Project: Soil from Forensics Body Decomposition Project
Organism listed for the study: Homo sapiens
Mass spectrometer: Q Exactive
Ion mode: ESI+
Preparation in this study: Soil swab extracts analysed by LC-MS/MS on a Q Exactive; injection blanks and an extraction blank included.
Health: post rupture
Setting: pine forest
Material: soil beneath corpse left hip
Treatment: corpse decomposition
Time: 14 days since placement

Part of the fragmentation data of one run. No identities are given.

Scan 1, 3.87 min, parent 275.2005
STRONG at m/z 81.070, 91.056, 93.070, 95.086, 105.071, 107.086, 109.101, 119.086, 121.101, 131.086, 133.101, 147.117, 177.127, 257.190.
MEDIUM at m/z 79.056, 83.087, 99.988, 121.066, 123.082, 135.119, 145.101, 149.098, 149.133, 159.117, 161.099, 161.133, 163.114, 259.209.

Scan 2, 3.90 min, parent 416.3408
STRONG at m/z 130.123.
MEDIUM at m/z 302.232, 416.338.
WEAK at m/z 131.126, 173.117, 178.123, 230.211, 260.149, 303.235.

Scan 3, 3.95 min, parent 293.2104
STRONG at m/z 81.070, 93.071, 95.086, 107.086, 109.102, 121.101, 151.112, 275.200, 277.216.
MEDIUM at m/z 79.055, 83.086, 91.055, 95.050, 97.102, 99.081, 105.070, 111.081, 119.086, 123.082, 125.098, 133.101, 135.117, 137.096, 145.101, 147.117, 149.096, 163.112, 165.127.

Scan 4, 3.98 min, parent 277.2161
STRONG at m/z 81.070, 93.070, 95.086, 107.087, 109.101, 121.101, 123.081, 135.117, 231.174.
MEDIUM at m/z 79.056, 91.056, 97.066, 105.070, 109.065, 111.081, 119.086, 133.101, 145.103, 147.117, 149.025, 149.098, 149.132, 161.132, 163.112, 173.132, 213.164, 232.178, 259.206.

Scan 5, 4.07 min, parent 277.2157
STRONG at m/z 81.070, 93.070, 95.086, 107.086, 121.101, 135.117.
MEDIUM at m/z 79.056, 83.086, 91.056, 105.070, 109.103, 119.086, 123.119, 131.087, 133.101, 145.101, 147.117, 149.023, 149.135, 159.119, 161.132, 163.148, 177.164, 243.211, 259.206, 261.221.
WEAK at m/z 137.132, 163.112.

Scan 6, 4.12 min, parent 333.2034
STRONG at m/z 81.070, 83.086, 95.086, 105.071, 107.086, 121.101, 250.158, 258.160, 315.194, 317.210.
MEDIUM at m/z 92.987, 109.101, 111.082, 129.093, 131.087, 133.103, 145.101, 147.119, 159.119, 161.134, 173.135, 175.097, 269.190, 271.210, 272.159, 287.206, 299.206, 316.232.

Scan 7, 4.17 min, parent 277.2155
STRONG at m/z 81.070, 95.086, 109.101.
MEDIUM at m/z 79.056, 93.070, 107.086, 121.101, 123.117, 133.101, 135.117, 147.117, 149.025, 149.132, 161.132, 219.057.
WEAK at m/z 83.086, 91.055, 97.102, 105.070, 119.086, 131.087, 145.103, 159.117, 163.114, 173.132, 243.211, 259.205, 261.225.

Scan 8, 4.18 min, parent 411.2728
STRONG at m/z 411.272.
WEAK at m/z 95.087, 189.019, 210.151, 256.154, 257.162, 301.141, 369.203, 370.205, 393.267.

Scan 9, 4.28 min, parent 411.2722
STRONG at m/z 411.271.
WEAK at m/z 93.071, 95.087, 100.077, 109.103, 110.098, 118.088, 133.066, 147.046, 284.188, 301.141, 393.268.

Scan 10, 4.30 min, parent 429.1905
STRONG at m/z 133.065.
MEDIUM at m/z 242.211.
WEAK at m/z 105.071, 119.086, 134.068, 196.206, 243.219.

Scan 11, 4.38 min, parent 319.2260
STRONG at m/z 255.210, 273.221.
MEDIUM at m/z 105.071, 109.101, 123.118, 133.103, 147.117, 151.112, 193.125, 274.223, 301.216.
WEAK at m/z 81.070, 83.086, 93.070, 95.086, 107.086, 121.101, 149.096, 159.119, 163.112, 173.132, 175.096, 199.148, 245.226, 256.214, 256.268, 263.164, 302.223.

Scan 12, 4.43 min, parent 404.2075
STRONG at m/z 105.070.
MEDIUM at m/z 121.066.
WEAK at m/z 83.051, 93.071, 106.074, 109.102, 111.044, 122.068, 126.022, 129.056, 147.065, 267.123.

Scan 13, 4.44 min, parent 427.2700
STRONG at m/z 133.065, 169.047, 272.185, 427.268.
MEDIUM at m/z 119.087, 156.039, 226.180, 256.227, 311.146, 325.162.
WEAK at m/z 81.071, 86.097, 95.087, 96.020, 105.071, 113.022, 140.070, 183.063, 210.222, 241.109, 255.124, 273.189, 286.206, 326.171, 339.184, 391.255, 392.257, 409.267.

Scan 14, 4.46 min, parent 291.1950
STRONG at m/z 81.070, 93.070, 95.050, 95.086, 107.086, 109.102, 149.060, 149.098, 273.189, 275.200.
MEDIUM at m/z 79.055, 83.086, 91.055, 99.081, 105.071, 107.049, 109.065, 119.087, 121.101, 131.087, 133.101, 135.080, 137.096, 145.103, 147.117, 163.112, 245.194, 272.201.

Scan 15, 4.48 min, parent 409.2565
STRONG at m/z 409.256.
WEAK at m/z 140.070, 148.006, 255.120, 269.135, 295.151, 351.168, 391.253.

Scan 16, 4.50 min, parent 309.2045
STRONG at m/z 109.101, 309.203.
MEDIUM at m/z 81.070, 95.086, 121.101, 273.185, 275.200, 291.195, 293.210.
WEAK at m/z 79.055, 83.086, 91.055, 93.070, 99.081, 107.086, 111.081, 119.086, 123.081, 125.096, 131.086, 133.101, 135.117, 137.096, 147.117, 149.096, 151.112, 207.138, 245.190.

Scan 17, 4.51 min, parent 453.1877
STRONG at m/z 453.188.
MEDIUM at m/z 140.068.
WEAK at m/z 81.071, 95.087, 107.086, 109.102, 119.087, 127.113, 135.081, 141.073, 296.264, 319.116, 353.206, 371.217, 413.266.

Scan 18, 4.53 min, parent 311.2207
STRONG at m/z 275.200, 293.210, 311.219.
MEDIUM at m/z 79.055, 81.070, 83.086, 93.070, 95.086, 97.102, 107.086, 109.101, 119.086, 121.101, 125.096, 133.101, 135.117, 163.112, 189.115, 209.117, 276.204, 277.216, 294.214.
WEAK at m/z 91.055, 131.087, 137.096, 147.117, 151.112, 237.112.

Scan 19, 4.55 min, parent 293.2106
STRONG at m/z 275.200.
MEDIUM at m/z 79.055, 81.070, 83.086, 85.065, 91.055, 93.070, 95.050, 95.086, 97.102, 105.070, 107.049, 107.086, 109.101, 119.086, 121.101, 125.096, 131.086, 133.101, 135.117, 137.096, 147.117, 149.096, 151.112, 163.112, 191.143, 276.204, 277.216.

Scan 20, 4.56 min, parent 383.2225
STRONG at m/z 319.224.
MEDIUM at m/z 320.227, 383.222.
WEAK at m/z 81.071, 86.097, 95.086, 109.102, 170.190, 193.120, 291.195.

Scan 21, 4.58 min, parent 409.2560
STRONG at m/z 409.256.
WEAK at m/z 269.136, 295.151, 309.167, 351.169.

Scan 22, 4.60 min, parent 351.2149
STRONG at m/z 351.214.
WEAK at m/z 79.055, 81.070, 83.087, 93.070, 95.086, 99.082, 105.070, 107.087, 109.101, 119.086, 121.101, 133.101, 135.117, 147.117, 149.134, 161.133, 191.105, 205.120, 221.115, 230.140, 235.094, 259.205, 265.141, 277.215, 279.157, 333.205, 335.194.

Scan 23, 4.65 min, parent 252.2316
STRONG at m/z 81.070, 95.086, 109.101, 217.195, 235.205.
MEDIUM at m/z 83.086, 93.070, 97.102, 105.070, 107.087, 119.086, 121.101, 123.117, 133.101, 135.117, 137.096, 137.132, 147.117, 151.148, 161.132, 218.198, 236.065.
WEAK at m/z 91.055, 97.065, 100.077, 111.081, 114.092, 149.132.

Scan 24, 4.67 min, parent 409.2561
STRONG at m/z 409.256.
WEAK at m/z 81.071, 95.087, 107.087, 129.068, 130.050, 140.070, 147.078, 148.004, 269.136, 295.156, 351.169, 387.212.

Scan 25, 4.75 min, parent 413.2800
STRONG at m/z 119.086.
WEAK at m/z 91.055, 133.065.

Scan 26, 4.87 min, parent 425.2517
STRONG at m/z 169.047.
MEDIUM at m/z 183.063, 241.104, 425.249.
WEAK at m/z 81.071, 95.086, 96.019, 97.026, 109.101, 113.021, 114.091, 133.065, 148.004, 156.039, 170.051, 197.079, 211.094, 226.117, 227.089, 267.120, 269.136, 297.131, 357.201, 407.240.

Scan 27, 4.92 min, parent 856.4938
STRONG at m/z 856.493.
WEAK at m/z 365.236, 616.355, 665.445, 715.431, 716.424, 729.441, 828.497, 829.501.

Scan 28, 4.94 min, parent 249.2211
STRONG at m/z 81.070, 93.070, 141.127.
MEDIUM at m/z 91.055, 95.086, 109.101, 119.086, 121.101, 123.117, 133.101, 231.211.
WEAK at m/z 79.056, 83.086, 94.074, 95.050, 105.070, 107.087, 124.087, 133.067, 135.082, 135.117, 137.096, 142.131, 147.119, 149.135, 161.135, 232.214, 233.191.

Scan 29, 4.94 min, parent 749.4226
STRONG at m/z 437.193.
MEDIUM at m/z 335.219, 438.197.
WEAK at m/z 303.120, 336.228, 337.234, 437.136, 439.199.

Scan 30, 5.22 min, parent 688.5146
STRONG at m/z 393.261.
MEDIUM at m/z 318.240, 394.264.
WEAK at m/z 319.244.
